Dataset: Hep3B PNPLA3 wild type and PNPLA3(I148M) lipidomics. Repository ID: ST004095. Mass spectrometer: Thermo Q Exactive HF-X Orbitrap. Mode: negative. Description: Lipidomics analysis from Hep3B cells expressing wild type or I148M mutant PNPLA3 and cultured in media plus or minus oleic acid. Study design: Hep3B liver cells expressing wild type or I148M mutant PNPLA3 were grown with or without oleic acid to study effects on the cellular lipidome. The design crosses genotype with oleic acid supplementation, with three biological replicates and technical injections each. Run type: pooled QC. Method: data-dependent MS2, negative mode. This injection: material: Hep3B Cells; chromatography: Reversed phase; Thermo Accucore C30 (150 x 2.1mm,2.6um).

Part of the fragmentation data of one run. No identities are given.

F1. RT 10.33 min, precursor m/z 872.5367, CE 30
62.0861:24 127.0691:25 137.9831:27 142.0490:26 260.7868:31 302.8254:100 302.8447:39 350.9479:27 385.6633:25 391.1886:25 669.7163:29 683.5862:25 702.4142:43 709.9634:26

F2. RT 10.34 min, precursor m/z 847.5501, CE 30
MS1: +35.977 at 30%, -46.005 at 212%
62.0714:23 135.9397:15 247.9761:15 302.8225:47 309.2801:100 327.2340:22 378.2679:15 417.1213:18 583.7543:18

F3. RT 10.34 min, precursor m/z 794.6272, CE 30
58.1220:40 85.7508:40 161.7106:49 171.7342:40 214.9298:100 320.8745:44

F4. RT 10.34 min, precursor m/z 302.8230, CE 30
62.0532:90 256.0895:86 273.7525:74 294.7352:100 297.9601:70

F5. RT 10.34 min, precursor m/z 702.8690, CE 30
59.0860:17 62.0519:19 77.0154:16 176.0871:18 193.7726:18 239.2006:19 241.2171:75 251.2649:17 253.2170:100 267.2332:21 302.8329:57 375.9981:16 438.2166:18 532.1743:17

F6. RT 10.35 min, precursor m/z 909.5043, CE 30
114.8647:33 213.0921:100 213.1043:83 374.9625:30 739.2946:37 767.9462:38 863.7175:44

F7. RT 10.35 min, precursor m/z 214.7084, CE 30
56.9733:86 71.0668:100 96.8853:95

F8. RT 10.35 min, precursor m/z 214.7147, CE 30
62.0899:100 74.9491:59 107.9942:65 178.0191:62 180.8971:66 184.2130:68 205.1996:70

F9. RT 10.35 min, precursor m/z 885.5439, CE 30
74.0758:21 130.8791:29 165.9935:23 181.1048:25 197.2253:23 281.2476:32 302.8253:100 302.8447:44 349.8804:28 500.0997:30 503.7626:26 703.1241:41

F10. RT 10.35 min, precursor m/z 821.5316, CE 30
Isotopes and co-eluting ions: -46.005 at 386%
58.0426:19 62.0525:28 80.9781:21 102.8589:21 263.0734:20 281.7862:18 283.2456:21 283.2639:100 302.8257:82 327.2324:26 328.3970:19 373.9109:24 373.9358:26 506.4950:22

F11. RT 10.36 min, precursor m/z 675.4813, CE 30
62.0825:27 97.9912:19 104.1414:22 163.1332:21 172.2158:19 302.8311:100 335.4081:24 495.9861:24 656.3179:21

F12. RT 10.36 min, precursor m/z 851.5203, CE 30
62.0533:17 157.8257:14 168.0424:24 210.1665:15 257.2270:20 258.2306:18 281.2487:100 282.2516:68 301.2177:100 302.2207:97 302.8372:45 389.4519:16 401.7239:16 701.1276:19
